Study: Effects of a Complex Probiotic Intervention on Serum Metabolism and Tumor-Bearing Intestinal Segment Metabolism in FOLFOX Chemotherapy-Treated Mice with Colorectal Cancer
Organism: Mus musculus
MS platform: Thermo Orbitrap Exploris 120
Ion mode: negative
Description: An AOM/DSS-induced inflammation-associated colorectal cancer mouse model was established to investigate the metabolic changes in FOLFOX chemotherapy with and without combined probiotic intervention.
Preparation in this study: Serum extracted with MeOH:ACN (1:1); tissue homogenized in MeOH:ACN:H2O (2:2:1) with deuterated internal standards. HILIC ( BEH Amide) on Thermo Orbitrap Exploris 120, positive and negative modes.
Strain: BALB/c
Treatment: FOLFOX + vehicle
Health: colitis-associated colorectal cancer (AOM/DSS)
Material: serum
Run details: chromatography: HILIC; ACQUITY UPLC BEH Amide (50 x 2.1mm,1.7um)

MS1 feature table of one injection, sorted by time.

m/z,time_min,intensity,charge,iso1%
183.015,0.74,2.7e5,-,-
97.004,0.74,2.5e5,-,-
753.455,0.74,1.7e5,-,-
950.608,0.74,1.5e5,-,-
315.082,0.75,1.2e6,-,-
140.010,0.75,1.0e6,-,-
367.098,0.75,3.1e5,-,-
172.036,0.75,2.7e5,-,-
765.524,0.75,2.1e5,-,-
215.041,0.75,1.1e5,-,-
848.586,0.76,9.8e5,-,-
87.004,0.76,4.9e5,-,-
249.062,0.76,3.9e5,-,-
261.052,0.76,2.3e5,-,-
355.284,0.76,1.9e5,-,-
580.290,0.76,1.4e5,-,-
942.542,0.76,1.4e5,-,-
887.556,0.76,1.3e5,-,-
241.011,0.76,1.0e5,-,-
190.035,0.77,1.6e6,1,8
102.019,0.77,9.2e5,-,-
871.581,0.77,4.0e5,-,-
217.047,0.77,2.3e5,-,-
245.042,0.77,2.1e5,-,-
928.584,0.77,2.0e5,-,-
447.168,0.77,1.9e5,-,-
947.588,0.77,1.8e5,-,-
133.050,0.77,1.8e5,-,-
93.841,0.77,1.7e5,-,-
932.567,0.77,1.7e5,-,-
511.253,0.77,1.6e5,-,-
858.581,0.77,1.6e5,-,-
267.071,0.77,1.5e5,-,-
221.154,0.77,1.4e5,-,-
130.014,0.77,1.2e5,-,-
322.113,0.77,1.1e5,-,-
868.562,0.78,5.0e5,1,53
778.535,0.78,3.8e5,-,-
87.045,0.78,3.0e5,-,-
127.001,0.78,3.0e5,-,-
218.045,0.78,2.0e5,-,-
276.035,0.78,1.4e5,-,-
179.070,0.78,1.3e5,-,-
407.290,0.78,1.3e5,-,-
227.015,0.78,1.2e5,-,-
94.065,0.78,1.2e5,-,-
929.543,0.78,1.2e5,-,-
364.076,0.78,1.2e5,-,-
239.058,0.78,1.1e5,-,-
254.033,0.78,1.1e5,-,-
783.516,0.78,1.1e5,-,-
392.118,0.78,1.1e5,-,-
892.566,0.79,7.8e5,1,52
240.035,0.79,2.8e5,-,-
954.558,0.79,2.4e5,-,-
821.605,0.79,1.9e5,-,-
241.068,0.79,1.6e5,-,-
907.532,0.79,1.2e5,-,-
106.041,0.79,1.0e5,-,-
99.008,0.80,1.1e6,-,-
920.596,0.80,4.9e5,1,65
870.575,0.80,3.7e5,-,-
789.573,0.80,3.2e5,-,-
956.576,0.80,2.4e5,-,-
982.596,0.80,1.8e5,-,-
383.290,0.80,1.7e5,-,-
251.014,0.80,1.4e5,-,-
608.285,0.80,1.2e5,-,-
904.528,0.80,1.1e5,-,-
998.572,0.80,1.1e5,-,-
920.501,0.80,9.7e4,-,-
96.956,0.80,8.8e4,-,-
93.953,0.80,8.7e4,-,-
896.597,0.81,7.0e5,1,50
287.015,0.81,2.7e5,-,-
926.564,0.81,2.3e5,-,-
165.019,0.81,1.6e5,-,-
162.939,0.81,1.4e5,-,-
118.014,0.81,1.2e5,-,-
423.183,0.81,1.2e5,-,-
973.553,0.81,1.1e5,-,-
777.456,0.81,1.1e5,-,-
87.000,0.81,1.0e5,-,-
174.992,0.81,9.0e4,-,-
280.066,0.82,4.4e5,-,-
239.091,0.82,3.3e5,-,-
955.565,0.82,1.5e5,-,-
211.096,0.82,1.4e5,-,-
364.051,0.82,1.0e5,-,-
793.535,0.82,9.3e4,-,-
114.019,0.82,9.2e4,-,-
278.050,0.84,1.8e6,1,11
341.268,0.84,1.6e6,-,-
369.227,0.84,1.3e6,1,26
253.030,0.84,1.3e6,-,-
146.965,0.84,9.2e5,-,-
171.986,0.84,4.8e5,-,-
321.136,0.84,4.0e5,-,-
195.086,0.84,3.9e5,-,-
135.066,0.84,3.6e5,-,-
255.046,0.84,2.7e5,-,-
112.015,0.84,2.4e5,-,-
432.222,0.84,1.4e5,-,-
144.967,0.84,1.2e5,-,-
972.552,0.84,1.1e5,-,-
361.235,0.84,1.0e5,-,-
157.050,0.84,9.8e4,-,-
125.899,0.84,8.8e4,-,-
860.534,0.84,8.6e4,-,-
905.527,0.84,7.5e4,-,-
353.232,0.85,1.5e6,1,22
169.011,0.85,1.4e6,1,7
173.008,0.85,1.2e6,-,-
236.004,0.85,9.2e5,-,-
261.024,0.85,8.5e5,-,-
212.980,0.85,8.3e5,-,-
339.252,0.85,7.3e5,-,-
184.985,0.85,3.4e5,-,-
143.071,0.85,2.9e5,-,-
449.107,0.85,2.3e5,-,-
170.996,0.85,2.3e5,-,-
307.003,0.85,2.0e5,-,-
899.678,0.85,1.9e5,1,51
364.091,0.85,1.9e5,-,-
187.959,0.85,1.9e5,-,-
293.050,0.85,1.8e5,-,-
367.211,0.85,1.6e5,-,-
295.066,0.85,1.4e5,-,-
280.037,0.85,1.3e5,-,-
578.375,0.85,1.2e5,-,-
383.093,0.85,1.2e5,-,-
806.596,0.85,9.4e4,-,-
897.666,0.85,9.2e4,-,-
254.014,0.86,1.8e6,1,7
329.232,0.86,8.2e5,1,18
365.088,0.86,4.9e5,1,19
200.128,0.86,4.2e5,-,-
272.992,0.86,3.1e5,-,-
299.185,0.86,2.6e5,-,-
130.022,0.86,1.8e5,-,-
537.123,0.86,1.7e5,-,-
300.986,0.86,1.3e5,-,-
145.086,0.86,1.2e5,-,-
970.531,0.86,1.2e5,-,-
325.237,0.86,1.1e5,-,-
399.183,0.87,5.8e5,-,-
327.252,0.87,5.1e5,-,-
244.997,0.87,5.0e5,-,-
355.248,0.87,1.6e5,-,-
229.019,0.87,1.2e5,-,-
417.024,0.88,2.3e5,-,-
85.065,0.88,1.8e5,-,-
259.190,0.88,1.7e5,-,-
361.112,0.88,1.4e5,-,-
1064.585,0.88,1.2e5,-,-
407.979,0.88,1.2e5,-,-
433.000,0.88,1.1e5,-,-
173.117,0.89,1.1e6,-,-
257.076,0.89,1.7e5,-,-
208.028,0.89,1.6e5,-,-
471.240,0.89,1.3e5,-,-
210.043,0.90,1.1e6,1,9
363.072,0.90,7.2e5,-,-
617.270,0.90,6.9e5,1,34
323.002,0.90,6.7e5,-,-
527.048,0.90,5.8e5,-,-
901.542,0.90,5.2e5,1,60
1009.704,0.90,3.1e5,1,49
383.014,0.90,1.5e5,-,-
972.599,0.90,1.2e5,-,-
763.042,0.90,1.2e5,-,-
1067.598,0.90,1.2e5,-,-
521.032,0.90,1.1e5,-,-
393.028,0.90,1.1e5,-,-
297.152,0.90,1.0e5,-,-
1039.565,0.90,9.6e4,-,-
237.060,0.91,2.0e6,1,8
1002.589,0.91,1.1e6,1,60
543.022,0.91,6.4e5,1,21
978.588,0.91,6.3e5,1,53
930.590,0.91,3.6e5,1,50
206.012,0.91,3.5e5,-,-
899.595,0.91,3.5e5,-,-
285.963,0.91,3.3e5,-,-
391.284,0.91,3.2e5,-,-
753.996,0.91,2.7e5,-,-
484.274,0.91,2.5e5,-,-
437.072,0.91,1.6e5,-,-
645.016,0.91,1.5e5,-,-
958.041,0.91,1.0e5,-,-
389.031,0.91,9.5e4,-,-
389.057,0.91,9.5e4,-,-
669.018,0.92,1.5e6,1,25
307.082,0.92,9.8e5,-,-
502.028,0.92,8.8e5,-,-
1006.619,0.92,6.6e5,1,66
873.064,0.92,6.1e5,1,37
889.038,0.92,5.8e5,1,35
349.057,0.92,5.5e5,-,-
139.001,0.92,5.2e5,-,-
